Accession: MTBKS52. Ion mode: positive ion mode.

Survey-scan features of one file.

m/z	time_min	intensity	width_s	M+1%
140.960	12.67	8.5e0	2	-
102.092	12.67	7.1e0	5	-
102.512	12.68	4.5e0	6	-
509.289	12.68	2.6e1	5	-
128.958	12.69	1.3e1	3	-
196.006	12.69	8.1e0	3	-
314.912	12.69	6.1e0	4	-
108.970	12.70	5.1e0	5	-
107.079	12.70	4.1e0	3	-
163.997	12.71	1.2e1	4	-
144.989	12.72	1.3e1	8	-
101.012	12.73	8.1e0	4	-
469.120	12.73	4.1e0	4	-
430.324	12.73	1.0e1	4	-
567.198	12.73	6.1e0	4	-
425.356	12.73	5.1e0	4	-
163.989	12.74	8.1e0	2	-
113.018	12.75	2.3e1	4	-
124.963	12.75	8.1e0	4	-
158.973	12.76	2.6e1	6	-
115.969	12.76	2.3e1	6	-
363.321	12.76	1.2e1	6	-
408.366	12.76	1.1e1	4	-
179.000	12.76	6.1e0	7	-
510.296	12.76	5.1e0	3	-
145.963	12.77	2.0e1	7	-
101.079	12.78	1.2e1	4	-
113.970	12.79	3.4e1	6	-
102.091	12.80	8.1e0	6	-
145.956	12.83	1.6e1	6	-
117.964	12.83	1.2e1	5	-
245.895	12.83	8.1e0	4	-
510.305	12.83	8.1e0	4	-
274.879	12.84	6.7e0	3	-
174.965	12.84	6.1e0	4	-
509.301	12.85	1.8e1	6	-
315.895	12.85	4.1e0	5	-
139.026	12.85	4.1e0	8	-
110.020	12.86	3.2e1	6	-
429.333	12.86	2.6e1	11	-
